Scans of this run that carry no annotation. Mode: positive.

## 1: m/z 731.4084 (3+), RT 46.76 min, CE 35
mz 642.657 abund 5
mz 654.582 abund 7
mz 660.156 abund 23
mz 660.771 abund 43
mz 669.347 abund 4
mz 693.509 abund 100
mz 770.683 abund 4
mz 860.247 abund 4
mz 899.699 abund 4
mz 925.970 abund 4
mz 966.905 abund 7
mz 967.572 abund 4
mz 968.248 abund 7
mz 989.954 abund 35
mz 990.856 abund 6
mz 1023.666 abund 7
mz 1024.427 abund 7
mz 1032.486 abund 6
mz 1921.363 abund 10
mz 1930.055 abund 21
mz 1943.934 abund 16
mz 1948.117 abund 4
mz 1953.520 abund 27
mz 1959.063 abund 6
mz 1967.188 abund 4
mz 1990.236 abund 4
mz 1993.918 abund 8
mz 1996.244 abund 4

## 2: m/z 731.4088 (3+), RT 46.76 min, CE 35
mz 529.473 abund 4
mz 573.895 abund 3
mz 642.585 abund 3
mz 654.649 abund 6
mz 660.369 abund 50
mz 669.196 abund 3
mz 687.497 abund 4
mz 693.465 abund 100
mz 770.596 abund 3
mz 833.023 abund 3
mz 899.726 abund 4
mz 967.136 abund 8
mz 967.815 abund 5
mz 980.881 abund 5
mz 989.593 abund 19
mz 990.305 abund 21
mz 1023.885 abund 12
mz 1032.712 abund 3
mz 1899.816 abund 9
mz 1942.170 abund 5
mz 1973.607 abund 5
mz 1982.936 abund 15

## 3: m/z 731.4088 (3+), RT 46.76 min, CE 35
mz 529.517 abund 3
mz 654.528 abund 5
mz 660.500 abund 45
mz 693.560 abund 100
mz 833.558 abund 4
mz 916.780 abund 3
mz 967.410 abund 9
mz 968.183 abund 4
mz 981.913 abund 3
mz 989.967 abund 26
mz 990.779 abund 7
mz 1024.031 abund 8
mz 1024.839 abund 3
mz 1972.527 abund 5
mz 1974.704 abund 4
mz 1990.869 abund 5
mz 1994.028 abund 5
mz 1997.983 abund 17

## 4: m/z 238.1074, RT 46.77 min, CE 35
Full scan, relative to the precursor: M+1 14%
mz 166.122 abund 5
mz 192.010 abund 100
mz 219.928 abund 89

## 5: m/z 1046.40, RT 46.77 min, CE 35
mz 662.041 abund 11
mz 820.213 abund 9
mz 837.268 abund 11
mz 848.623 abund 15
mz 874.334 abund 29
mz 878.299 abund 13
mz 898.834 abund 15
mz 907.588 abund 8
mz 909.602 abund 9
mz 942.579 abund 61
mz 943.189 abund 15
mz 966.355 abund 11
mz 977.551 abund 17
mz 981.625 abund 11
mz 991.450 abund 31
mz 1000.365 abund 33
mz 1001.557 abund 13
mz 1003.489 abund 8
mz 1015.317 abund 15
mz 1017.625 abund 9
mz 1019.892 abund 89
mz 1022.705 abund 100
mz 1023.590 abund 15
mz 1024.593 abund 19
mz 1027.515 abund 17
mz 1028.743 abund 39
mz 1029.775 abund 36
mz 1033.012 abund 23

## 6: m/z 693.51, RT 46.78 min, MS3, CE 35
mz 416.349 abund 19
mz 428.926 abund 15
mz 441.759 abund 16
mz 450.928 abund 20
mz 473.999 abund 10
mz 483.693 abund 8
mz 512.567 abund 10
mz 526.954 abund 13
mz 529.662 abund 28
mz 530.555 abund 13
mz 540.420 abund 17
mz 556.238 abund 14
mz 575.928 abund 8
mz 590.241 abund 7
mz 591.347 abund 13
mz 604.838 abund 25
mz 606.983 abund 25
mz 642.095 abund 14
mz 642.746 abund 37
mz 654.242 abund 12
mz 654.903 abund 35
mz 660.334 abund 100
mz 661.094 abund 48
mz 669.437 abund 17
mz 681.044 abund 10
mz 681.794 abund 7
mz 682.622 abund 7
mz 687.345 abund 14

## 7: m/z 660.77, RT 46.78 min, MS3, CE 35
mz 377.266 abund 80
mz 416.460 abund 47
mz 441.965 abund 31
mz 450.737 abund 23
mz 466.803 abund 18
mz 469.782 abund 62
mz 478.067 abund 20
mz 498.458 abund 20
mz 526.384 abund 46
mz 527.070 abund 22
mz 529.692 abund 54
mz 530.485 abund 21
mz 539.431 abund 44
mz 540.349 abund 26
mz 540.968 abund 31
mz 568.035 abund 19
mz 573.757 abund 42
mz 580.573 abund 22
mz 605.131 abund 60
mz 612.062 abund 43
mz 617.054 abund 57
mz 624.709 abund 33
mz 625.683 abund 31
mz 637.912 abund 28
mz 642.611 abund 100
mz 644.582 abund 17
mz 648.646 abund 79
mz 650.195 abund 21

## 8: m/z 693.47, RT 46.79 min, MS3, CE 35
mz 242.116 abund 8
mz 377.513 abund 15
mz 441.598 abund 8
mz 483.962 abund 21
mz 506.921 abund 7
mz 512.854 abund 7
mz 519.932 abund 42
mz 529.467 abund 48
mz 534.419 abund 11
mz 535.512 abund 11
mz 540.640 abund 17
mz 576.591 abund 15
mz 588.622 abund 8
mz 601.159 abund 10
mz 605.012 abund 12
mz 607.006 abund 40
mz 611.961 abund 9
mz 624.660 abund 26
mz 633.543 abund 8
mz 641.165 abund 7
mz 642.500 abund 54
mz 643.605 abund 17
mz 654.577 abund 60
mz 660.137 abund 82
mz 660.846 abund 100
mz 669.159 abund 35
mz 681.037 abund 12
mz 681.653 abund 23

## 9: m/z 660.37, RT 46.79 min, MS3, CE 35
mz 270.323 abund 36
mz 277.291 abund 33
mz 377.502 abund 60
mz 383.837 abund 21
mz 416.350 abund 48
mz 433.101 abund 29
mz 450.407 abund 30
mz 461.084 abund 25
mz 469.907 abund 45
mz 507.050 abund 25
mz 512.981 abund 22
mz 518.126 abund 35
mz 526.988 abund 68
mz 529.563 abund 82
mz 530.522 abund 29
mz 531.493 abund 22
mz 540.797 abund 29
mz 567.822 abund 35
mz 573.718 abund 47
mz 583.092 abund 30
mz 604.937 abund 71
mz 612.604 abund 35
mz 613.855 abund 46
mz 625.655 abund 39
mz 642.743 abund 100
mz 643.616 abund 23
mz 645.651 abund 23
mz 648.470 abund 63

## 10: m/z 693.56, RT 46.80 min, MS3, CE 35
mz 322.372 abund 6
mz 386.853 abund 9
mz 441.318 abund 6
mz 450.580 abund 8
mz 471.026 abund 6
mz 476.965 abund 6
mz 507.338 abund 6
mz 512.626 abund 6
mz 529.545 abund 32
mz 530.648 abund 7
mz 540.518 abund 7
mz 574.203 abund 6
mz 575.883 abund 7
mz 576.834 abund 8
mz 590.437 abund 9
mz 605.040 abund 23
mz 606.875 abund 9
mz 613.133 abund 6
mz 616.242 abund 6
mz 616.996 abund 10
mz 624.590 abund 9
mz 642.653 abund 16
mz 645.816 abund 16
mz 654.568 abund 35
mz 660.266 abund 100
mz 661.009 abund 11
mz 678.048 abund 16
mz 682.176 abund 9

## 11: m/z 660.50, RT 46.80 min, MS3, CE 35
mz 185.141 abund 16
mz 243.050 abund 17
mz 373.741 abund 20
mz 377.399 abund 50
mz 416.458 abund 14
mz 433.391 abund 15
mz 441.840 abund 15
mz 451.011 abund 20
mz 470.126 abund 77
mz 483.955 abund 29
mz 507.335 abund 16
mz 526.564 abund 63
mz 529.480 abund 67
mz 530.661 abund 17
mz 531.406 abund 24
mz 539.448 abund 20
mz 570.011 abund 21
mz 574.278 abund 100
mz 604.665 abund 20
mz 605.437 abund 14
mz 608.506 abund 16
mz 631.392 abund 17
mz 633.581 abund 30
mz 640.113 abund 17
mz 642.654 abund 74
mz 643.678 abund 17
mz 644.398 abund 27
mz 650.739 abund 24

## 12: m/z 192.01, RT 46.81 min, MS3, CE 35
mz 119.940 abund 100

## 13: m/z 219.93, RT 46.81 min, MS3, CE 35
mz 148.064 abund 6
mz 192.054 abund 100

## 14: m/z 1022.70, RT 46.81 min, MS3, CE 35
mz 728.695 abund 100

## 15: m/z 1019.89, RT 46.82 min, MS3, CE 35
mz 485.670 abund 18
mz 876.058 abund 11
mz 878.895 abund 11
mz 894.132 abund 100
mz 953.134 abund 96

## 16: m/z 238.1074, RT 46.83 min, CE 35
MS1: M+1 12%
mz 166.033 abund 6
mz 192.012 abund 100
mz 219.956 abund 89

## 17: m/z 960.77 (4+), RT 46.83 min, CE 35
mz 695.219 abund 20
mz 817.218 abund 19
mz 852.245 abund 13
mz 871.760 abund 13
mz 921.875 abund 20
mz 926.556 abund 17
mz 932.500 abund 15
mz 1018.912 abund 15
mz 1068.518 abund 22
mz 1103.574 abund 32
mz 1104.180 abund 55
mz 1104.962 abund 29
mz 1122.761 abund 19
mz 1135.468 abund 100
mz 1136.240 abund 18
mz 1192.338 abund 62
mz 1226.059 abund 43
mz 1226.820 abund 23
mz 1229.276 abund 22
mz 1338.989 abund 13
mz 1388.849 abund 16
mz 1972.489 abund 48
mz 1974.365 abund 14
mz 1978.817 abund 13
mz 1987.487 abund 32
mz 1997.530 abund 18
mz 1998.340 abund 67
mz 1999.347 abund 18

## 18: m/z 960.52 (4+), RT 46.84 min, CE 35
mz 694.998 abund 10
mz 695.721 abund 12
mz 817.281 abund 17
mz 852.134 abund 12
mz 916.635 abund 11
mz 921.956 abund 15
mz 926.476 abund 15
mz 1063.509 abund 11
mz 1068.288 abund 31
mz 1069.218 abund 12
mz 1103.762 abund 35
mz 1104.382 abund 57
mz 1129.581 abund 9
mz 1135.508 abund 100
mz 1191.585 abund 13
mz 1192.244 abund 40
mz 1226.046 abund 58
mz 1226.980 abund 11
mz 1388.817 abund 14
mz 1904.369 abund 10
mz 1930.399 abund 25
mz 1944.594 abund 15
mz 1945.713 abund 12
mz 1957.264 abund 20
mz 1960.713 abund 32
mz 1962.046 abund 10
mz 1989.495 abund 44
mz 1990.167 abund 11

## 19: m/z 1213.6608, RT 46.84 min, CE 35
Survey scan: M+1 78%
mz 365.293 abund 4
mz 577.367 abund 11
mz 594.394 abund 72
mz 609.474 abund 12
mz 740.488 abund 5
mz 772.385 abund 3
mz 774.424 abund 3
mz 821.394 abund 10
mz 838.523 abund 69
mz 956.542 abund 4
mz 984.540 abund 100
mz 1001.556 abund 46
mz 1081.612 abund 8
mz 1195.896 abund 17
mz 1196.652 abund 33

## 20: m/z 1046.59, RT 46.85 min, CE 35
mz 333.276 abund 3
mz 658.316 abund 9
mz 665.558 abund 18
mz 681.487 abund 10
mz 769.459 abund 7
mz 771.231 abund 34
mz 806.106 abund 33
mz 813.546 abund 8
mz 843.510 abund 11
mz 849.056 abund 16
mz 884.439 abund 58
mz 888.354 abund 18
mz 889.584 abund 8
mz 905.815 abund 28
mz 918.342 abund 45
mz 928.836 abund 4
mz 932.306 abund 7
mz 933.780 abund 17
mz 948.430 abund 4
mz 971.918 abund 13
mz 980.561 abund 22
mz 987.179 abund 6
mz 1000.595 abund 3
mz 1019.082 abund 14
mz 1021.632 abund 17
mz 1023.134 abund 100

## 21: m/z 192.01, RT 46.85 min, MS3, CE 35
mz 119.978 abund 100

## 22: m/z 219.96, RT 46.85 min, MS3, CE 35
mz 148.027 abund 7
mz 192.112 abund 100

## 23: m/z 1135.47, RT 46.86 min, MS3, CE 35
mz 540.584 abund 20
mz 582.396 abund 26
mz 623.758 abund 26
mz 657.723 abund 27
mz 703.750 abund 23
mz 714.464 abund 23
mz 717.815 abund 37
mz 734.530 abund 19
mz 776.940 abund 23
mz 787.868 abund 48
mz 798.051 abund 19
mz 801.184 abund 38
mz 808.313 abund 33
mz 817.124 abund 27
mz 829.886 abund 22
mz 852.784 abund 60
mz 872.600 abund 100
mz 902.388 abund 48
mz 935.198 abund 60
mz 952.613 abund 26
mz 975.004 abund 29
mz 996.642 abund 26
mz 1010.756 abund 36
mz 1014.098 abund 25
mz 1049.125 abund 18
mz 1091.362 abund 76
mz 1097.390 abund 56
mz 1098.269 abund 21

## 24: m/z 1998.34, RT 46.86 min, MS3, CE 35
mz 1811.757 abund 6
mz 1826.785 abund 8
mz 1837.733 abund 7
mz 1901.634 abund 24
mz 1914.702 abund 7
mz 1915.787 abund 29
mz 1919.687 abund 10
mz 1926.459 abund 32
mz 1939.050 abund 17
mz 1947.029 abund 65
mz 1950.027 abund 18
mz 1956.666 abund 30
mz 1960.970 abund 100
mz 1963.839 abund 15
mz 1968.526 abund 26
mz 1969.578 abund 7
mz 1974.142 abund 8
mz 1976.402 abund 79
mz 1981.075 abund 7
mz 1982.098 abund 74
mz 1983.273 abund 22
mz 1984.115 abund 33
mz 1988.861 abund 34
mz 1990.101 abund 6
mz 1990.800 abund 22
mz 1991.973 abund 69
mz 1993.751 abund 7
mz 1995.037 abund 51

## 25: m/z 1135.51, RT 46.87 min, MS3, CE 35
mz 519.368 abund 38
mz 695.051 abund 35
mz 696.325 abund 46
mz 711.296 abund 74
mz 720.340 abund 52
mz 730.254 abund 73
mz 751.539 abund 54
mz 768.703 abund 46
mz 791.481 abund 40
mz 792.874 abund 51
mz 818.059 abund 84
mz 836.525 abund 93
mz 851.015 abund 100
mz 852.628 abund 91
mz 886.056 abund 43
mz 892.038 abund 34
mz 907.248 abund 55
mz 994.932 abund 64
mz 999.735 abund 70
mz 1008.077 abund 61
mz 1048.480 abund 38
mz 1061.654 abund 37
mz 1063.819 abund 45
mz 1076.700 abund 39
mz 1091.979 abund 86
mz 1097.140 abund 51
mz 1097.978 abund 64
mz 1113.264 abund 69

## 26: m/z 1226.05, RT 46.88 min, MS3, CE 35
mz 635.528 abund 8
mz 664.537 abund 13
mz 671.856 abund 27
mz 680.504 abund 10
mz 752.752 abund 20
mz 979.686 abund 13
mz 985.332 abund 24
mz 993.922 abund 93
mz 1045.023 abund 23
mz 1067.494 abund 19
mz 1068.265 abund 23
mz 1077.200 abund 13
mz 1084.245 abund 31
mz 1104.513 abund 22
mz 1113.024 abund 20
mz 1135.180 abund 10
mz 1143.776 abund 27
mz 1154.484 abund 25
mz 1162.333 abund 36
mz 1169.889 abund 12
mz 1176.451 abund 74
mz 1182.453 abund 48
mz 1192.836 abund 28
mz 1195.488 abund 37
mz 1203.677 abund 17
mz 1204.589 abund 7
mz 1208.697 abund 28
mz 1212.212 abund 100

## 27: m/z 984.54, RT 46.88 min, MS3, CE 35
mz 337.289 abund 6
mz 365.226 abund 15
mz 478.353 abund 19
mz 562.421 abund 5
mz 577.557 abund 24
mz 586.584 abund 5
mz 609.440 abund 11
mz 619.990 abund 4
mz 620.653 abund 10
mz 643.341 abund 8
mz 661.482 abund 4
mz 679.305 abund 5
mz 688.550 abund 7
mz 695.592 abund 9
mz 712.452 abund 13
mz 722.419 abund 30
mz 724.549 abund 5
mz 740.458 abund 82
mz 772.436 abund 13
mz 821.528 abund 25
mz 837.479 abund 4
mz 842.290 abund 13
mz 843.192 abund 7
mz 871.495 abund 10
mz 885.532 abund 15
mz 939.514 abund 12
mz 956.580 abund 100
mz 966.527 abund 36

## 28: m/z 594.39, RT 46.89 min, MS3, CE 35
mz 183.071 abund 6
mz 252.093 abund 10
mz 337.314 abund 63
mz 365.302 abund 100
mz 440.415 abund 7
mz 462.407 abund 13
mz 480.548 abund 3
mz 559.386 abund 6
mz 577.357 abund 95

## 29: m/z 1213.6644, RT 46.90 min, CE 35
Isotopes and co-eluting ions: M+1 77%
mz 365.211 abund 3
mz 577.446 abund 9
mz 594.464 abund 62
mz 609.405 abund 9
mz 740.459 abund 5
mz 774.580 abund 3
mz 821.537 abund 10
mz 838.534 abund 70
mz 956.638 abund 4
mz 984.508 abund 100
mz 1001.515 abund 43
mz 1081.612 abund 6
mz 1178.762 abund 3
mz 1195.736 abund 12
mz 1196.692 abund 33

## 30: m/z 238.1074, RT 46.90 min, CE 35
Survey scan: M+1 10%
mz 166.144 abund 5
mz 192.036 abund 100
mz 219.947 abund 82

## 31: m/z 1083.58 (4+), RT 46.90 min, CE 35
mz 749.048 abund 14
mz 790.197 abund 21
mz 818.799 abund 65
mz 874.147 abund 13
mz 882.843 abund 18
mz 945.166 abund 39
mz 964.292 abund 53
mz 999.764 abund 15
mz 1020.861 abund 31
mz 1063.822 abund 33
mz 1102.425 abund 21
mz 1145.305 abund 23
mz 1166.444 abund 36
mz 1201.799 abund 36
mz 1223.066 abund 26
mz 1263.587 abund 17
mz 1283.985 abund 17
mz 1347.487 abund 54
mz 1376.430 abund 14
mz 1417.031 abund 100
mz 1496.915 abund 21
mz 1964.194 abund 30
mz 1967.649 abund 19
mz 1976.104 abund 24
mz 1979.052 abund 13
mz 1989.721 abund 15
mz 1993.047 abund 58
mz 1994.498 abund 15

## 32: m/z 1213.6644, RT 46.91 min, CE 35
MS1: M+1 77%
mz 365.256 abund 7
mz 577.399 abund 13
mz 594.400 abund 90
mz 595.394 abund 14
mz 609.428 abund 12
mz 740.369 abund 5
mz 821.487 abund 11
mz 838.505 abund 89
mz 839.559 abund 24
mz 956.620 abund 5
mz 984.561 abund 100
mz 985.633 abund 40
mz 1001.562 abund 52
mz 1002.637 abund 20
mz 1081.588 abund 7
mz 1082.667 abund 4
mz 1195.829 abund 14
mz 1196.657 abund 40
mz 1197.657 abund 18

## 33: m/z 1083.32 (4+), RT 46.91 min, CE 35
mz 818.655 abund 77
mz 882.671 abund 33
mz 944.907 abund 50
mz 964.140 abund 63
mz 999.636 abund 41
mz 1020.817 abund 44
mz 1063.811 abund 24
mz 1145.124 abund 26
mz 1157.646 abund 24
mz 1166.239 abund 45
mz 1201.676 abund 28
mz 1222.897 abund 22
mz 1263.624 abund 23
mz 1283.004 abund 24
mz 1347.209 abund 39
mz 1347.897 abund 39
mz 1416.984 abund 90
mz 1919.260 abund 22
mz 1922.316 abund 23
mz 1947.739 abund 26
mz 1952.204 abund 28
mz 1958.472 abund 100
mz 1967.096 abund 37
mz 1970.017 abund 19
mz 1978.193 abund 31
mz 1979.976 abund 22
mz 1995.032 abund 23
mz 1996.495 abund 45

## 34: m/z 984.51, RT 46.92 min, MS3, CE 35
mz 337.275 abund 5
mz 365.124 abund 10
mz 450.512 abund 8
mz 478.475 abund 28
mz 549.397 abund 7
mz 577.363 abund 41
mz 596.328 abund 6
mz 609.403 abund 19
mz 679.664 abund 5
mz 694.540 abund 14
mz 695.499 abund 11
mz 712.546 abund 26
mz 722.501 abund 38
mz 724.348 abund 7
mz 740.393 abund 95
mz 772.434 abund 14
mz 774.518 abund 10
mz 803.364 abund 7
mz 821.475 abund 31
mz 830.475 abund 6
mz 842.477 abund 33
mz 869.772 abund 13
mz 871.479 abund 7
mz 885.378 abund 34
mz 887.412 abund 7
mz 939.671 abund 6
mz 956.530 abund 100
mz 966.594 abund 38

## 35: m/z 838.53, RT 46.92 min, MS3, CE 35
mz 337.257 abund 3
mz 365.363 abund 12
mz 576.723 abund 3
mz 577.487 abund 16
mz 581.468 abund 3
mz 594.334 abund 100
mz 609.365 abund 22
mz 821.486 abund 14

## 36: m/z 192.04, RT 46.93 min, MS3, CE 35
mz 119.982 abund 100

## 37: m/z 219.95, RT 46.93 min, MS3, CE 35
mz 148.009 abund 7
mz 191.999 abund 100

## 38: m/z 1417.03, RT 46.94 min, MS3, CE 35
mz 405.241 abund 7
mz 627.536 abund 5
mz 644.749 abund 21
mz 663.108 abund 11
mz 665.481 abund 8
mz 842.766 abund 6
mz 889.059 abund 20
mz 939.269 abund 18
mz 1024.591 abund 49
mz 1025.711 abund 61
mz 1027.012 abund 12
mz 1042.580 abund 89
mz 1055.362 abund 15
mz 1139.517 abund 17
mz 1140.152 abund 22
mz 1198.767 abund 8
mz 1205.267 abund 41
mz 1249.905 abund 7
mz 1252.948 abund 6
mz 1255.510 abund 29
mz 1336.244 abund 30
mz 1351.099 abund 8
mz 1351.933 abund 9
mz 1359.996 abund 100
mz 1368.466 abund 14
mz 1369.221 abund 7
mz 1380.111 abund 30
mz 1391.754 abund 15

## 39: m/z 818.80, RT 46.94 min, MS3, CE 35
mz 357.393 abund 18
mz 365.009 abund 26
mz 381.077 abund 10
mz 384.274 abund 16
mz 395.577 abund 10
mz 453.419 abund 17
mz 464.379 abund 31
mz 480.469 abund 45
mz 511.223 abund 49
mz 532.616 abund 11
mz 550.530 abund 14
mz 570.356 abund 11
mz 577.693 abund 27
mz 594.454 abund 12
mz 626.808 abund 10
mz 635.551 abund 11
mz 644.474 abund 77
mz 645.404 abund 15
mz 675.763 abund 13
mz 676.780 abund 33
mz 685.150 abund 100
mz 733.082 abund 21
mz 744.189 abund 54
mz 752.454 abund 43
mz 757.676 abund 15
mz 801.558 abund 76
mz 810.044 abund 95
mz 810.649 abund 62

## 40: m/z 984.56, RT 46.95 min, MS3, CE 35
mz 365.181 abund 8
mz 450.543 abund 5
mz 478.341 abund 21
mz 577.421 abund 42
mz 580.366 abund 9
mz 581.693 abund 5
mz 586.461 abund 6
mz 598.268 abund 4
mz 609.329 abund 24
mz 616.149 abund 6
mz 620.446 abund 10
mz 626.481 abund 6
mz 706.703 abund 7
mz 712.679 abund 12
mz 722.496 abund 25
mz 740.380 abund 70
mz 772.498 abund 6
mz 821.600 abund 19
mz 830.378 abund 7
mz 837.545 abund 8
mz 842.628 abund 16
mz 871.319 abund 8
mz 885.144 abund 6
mz 887.522 abund 9
mz 939.680 abund 9
mz 949.061 abund 5
mz 956.647 abund 100
mz 966.710 abund 31

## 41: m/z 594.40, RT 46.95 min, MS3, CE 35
mz 183.146 abund 5
mz 230.230 abund 9
mz 252.232 abund 8
mz 337.248 abund 80
mz 365.287 abund 100
mz 440.125 abund 11
mz 462.321 abund 12
mz 576.756 abund 9
mz 577.435 abund 65

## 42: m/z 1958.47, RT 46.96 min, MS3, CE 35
mz 1760.022 abund 13
mz 1782.655 abund 15
mz 1787.390 abund 13
mz 1816.110 abund 5
mz 1846.093 abund 5
mz 1872.893 abund 7
mz 1874.893 abund 4
mz 1876.879 abund 44
mz 1887.604 abund 100
mz 1892.123 abund 16
mz 1896.781 abund 9
mz 1898.942 abund 13
mz 1901.522 abund 5
mz 1903.219 abund 19
mz 1908.068 abund 15
mz 1919.682 abund 6
mz 1929.724 abund 14
mz 1934.032 abund 8
mz 1934.885 abund 5
mz 1937.390 abund 8
mz 1938.948 abund 26
mz 1945.570 abund 14
mz 1946.303 abund 5
mz 1947.119 abund 40
mz 1948.435 abund 6
mz 1950.769 abund 6
mz 1953.335 abund 10
mz 1956.207 abund 11

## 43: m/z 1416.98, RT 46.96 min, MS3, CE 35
mz 557.266 abund 23
mz 627.895 abund 38
mz 629.623 abund 49
mz 644.810 abund 10
mz 759.689 abund 29
mz 793.401 abund 25
mz 868.961 abund 12
mz 881.776 abund 14
mz 922.433 abund 100
mz 944.755 abund 20
mz 1025.957 abund 16
mz 1035.932 abund 31
mz 1042.608 abund 83
mz 1068.170 abund 13
mz 1069.053 abund 12
mz 1070.000 abund 44
mz 1166.739 abund 55
mz 1174.637 abund 17
mz 1180.447 abund 17
mz 1222.827 abund 56
mz 1237.941 abund 11
mz 1254.890 abund 30
mz 1269.446 abund 35
mz 1272.561 abund 23
mz 1368.977 abund 51
mz 1399.308 abund 40

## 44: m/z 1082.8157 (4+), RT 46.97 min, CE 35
mz 790.371 abund 18
mz 818.779 abund 85
mz 874.285 abund 16
mz 882.958 abund 16
mz 945.237 abund 80
mz 964.246 abund 100
mz 999.909 abund 32
mz 1020.898 abund 59
mz 1063.569 abund 17
mz 1064.239 abund 19
mz 1145.485 abund 26
mz 1157.750 abund 18
mz 1166.164 abund 29
mz 1166.795 abund 35
mz 1201.916 abund 46
mz 1222.880 abund 27
mz 1263.710 abund 23
mz 1283.469 abund 24
mz 1304.423 abund 16
mz 1347.476 abund 71
mz 1416.796 abund 46
mz 1417.409 abund 76
mz 1496.732 abund 25
mz 1952.883 abund 46
mz 1958.023 abund 20
mz 1966.208 abund 43
mz 1983.698 abund 39
mz 1997.262 abund 30

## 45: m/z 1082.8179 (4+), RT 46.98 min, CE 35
mz 818.662 abund 56
mz 944.965 abund 34
mz 964.277 abund 54
mz 999.609 abund 16
mz 1020.625 abund 23
mz 1036.878 abund 18
mz 1063.919 abund 24
mz 1145.153 abund 16
mz 1166.353 abund 35
mz 1167.618 abund 16
mz 1201.709 abund 30
mz 1222.905 abund 21
mz 1263.402 abund 15
mz 1304.391 abund 19
mz 1347.432 abund 57
mz 1375.790 abund 14
mz 1416.849 abund 54
mz 1417.529 abund 33
mz 1496.680 abund 20
mz 1922.226 abund 13
mz 1937.595 abund 21
mz 1938.418 abund 18
mz 1947.406 abund 45
mz 1978.791 abund 20
mz 1987.608 abund 100
mz 1991.330 abund 14
mz 1994.308 abund 12
mz 1998.624 abund 20

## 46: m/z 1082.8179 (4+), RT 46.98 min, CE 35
mz 1160.531 abund 7
mz 1416.699 abund 6
mz 1861.370 abund 14
mz 1868.737 abund 13
mz 1898.667 abund 8
mz 1909.351 abund 7
mz 1918.447 abund 8
mz 1933.695 abund 7
mz 1957.391 abund 11
mz 1958.536 abund 6
mz 1959.545 abund 6
mz 1961.960 abund 10
mz 1965.635 abund 7
mz 1970.372 abund 25
mz 1971.507 abund 10
mz 1973.451 abund 44
mz 1975.792 abund 7
mz 1984.225 abund 6
mz 1986.074 abund 7
mz 1986.736 abund 6
mz 1988.821 abund 15
mz 1990.661 abund 100
mz 1993.983 abund 7
mz 1995.836 abund 13
mz 1997.125 abund 78
mz 1998.021 abund 16
mz 1999.095 abund 8
mz 1999.938 abund 18

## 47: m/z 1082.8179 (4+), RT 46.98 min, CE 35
mz 790.293 abund 17
mz 818.541 abund 53
mz 819.176 abund 37
mz 874.353 abund 16
mz 882.827 abund 24
mz 945.322 abund 84
mz 964.297 abund 87
mz 965.179 abund 17
mz 999.779 abund 34
mz 1020.919 abund 46
mz 1063.648 abund 17
mz 1064.359 abund 21
mz 1102.510 abund 19
mz 1145.834 abund 19
mz 1166.450 abund 47
mz 1201.963 abund 42
mz 1222.971 abund 18
mz 1304.451 abund 16
mz 1347.532 abund 41
mz 1348.201 abund 22
mz 1375.902 abund 22
mz 1417.160 abund 100
mz 1417.971 abund 35
mz 1496.719 abund 22
mz 1905.539 abund 46
mz 1991.788 abund 16
mz 1996.932 abund 60
mz 1999.048 abund 49

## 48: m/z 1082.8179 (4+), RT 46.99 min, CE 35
mz 818.822 abund 84
mz 874.341 abund 21
mz 882.831 abund 23
mz 945.321 abund 94
mz 964.413 abund 84
mz 965.266 abund 32
mz 1000.216 abund 23
mz 1020.596 abund 27
mz 1021.297 abund 44
mz 1063.937 abund 26
mz 1064.676 abund 22
mz 1145.381 abund 22
mz 1145.991 abund 20
mz 1166.480 abund 39
mz 1202.018 abund 43
mz 1222.985 abund 24
mz 1263.998 abund 24
mz 1283.890 abund 28
mz 1347.509 abund 64
mz 1348.305 abund 38
mz 1376.375 abund 23
mz 1417.173 abund 100
mz 1417.864 abund 47
mz 1496.757 abund 27
mz 1497.709 abund 24
mz 1947.771 abund 21
mz 1989.788 abund 26
mz 1992.266 abund 48

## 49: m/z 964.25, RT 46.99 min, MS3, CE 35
mz 290.299 abund 10
mz 351.302 abund 13
mz 480.562 abund 20
mz 495.139 abund 18
mz 499.324 abund 13
mz 531.255 abund 15
mz 623.638 abund 10
mz 627.337 abund 16
mz 628.746 abund 8
mz 644.378 abund 84
mz 743.066 abund 11
mz 754.072 abund 20
mz 781.577 abund 23
mz 789.903 abund 30
mz 790.971 abund 23
mz 809.338 abund 11
mz 818.552 abund 71
mz 868.356 abund 27
mz 874.637 abund 13
mz 879.758 abund 9
mz 885.754 abund 16
mz 889.736 abund 29
mz 892.610 abund 18
mz 898.070 abund 28
mz 919.675 abund 12
mz 942.394 abund 25
mz 946.954 abund 100
mz 956.037 abund 76

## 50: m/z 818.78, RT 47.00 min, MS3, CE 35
mz 353.205 abund 7
mz 367.147 abund 10
mz 407.136 abund 11
mz 418.412 abund 7
mz 436.368 abund 11
mz 452.259 abund 7
mz 480.476 abund 20
mz 481.602 abund 9
mz 513.529 abund 8
mz 516.681 abund 7
mz 532.301 abund 9
mz 576.504 abund 7
mz 595.735 abund 15
mz 619.519 abund 9
mz 624.314 abund 7
mz 627.789 abund 28
mz 635.500 abund 12
mz 644.404 abund 100
mz 676.330 abund 9
mz 685.057 abund 20
mz 744.062 abund 12
mz 752.618 abund 49
mz 759.823 abund 23
mz 796.676 abund 8
mz 801.327 abund 31
mz 802.223 abund 18
mz 810.045 abund 38
mz 811.322 abund 15

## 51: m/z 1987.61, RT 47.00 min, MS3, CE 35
mz 1722.906 abund 3
mz 1882.642 abund 5
mz 1895.755 abund 8
mz 1915.330 abund 3
mz 1928.667 abund 4
mz 1935.891 abund 4
mz 1938.547 abund 4
mz 1940.034 abund 5
mz 1943.381 abund 16
mz 1950.480 abund 39
mz 1951.429 abund 6
mz 1953.823 abund 23
mz 1963.634 abund 5
mz 1964.491 abund 4
mz 1965.331 abund 4
mz 1969.475 abund 34
mz 1970.559 abund 6
mz 1971.990 abund 100
mz 1974.707 abund 6
mz 1975.484 abund 3
mz 1976.675 abund 4
mz 1977.960 abund 32
mz 1979.991 abund 14
mz 1982.292 abund 9
mz 1982.974 abund 4
mz 1984.873 abund 9

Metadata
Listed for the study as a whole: food metagenome, blank sample
Acquired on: LTQ-FT (Thermo Fisher Scientific)
Run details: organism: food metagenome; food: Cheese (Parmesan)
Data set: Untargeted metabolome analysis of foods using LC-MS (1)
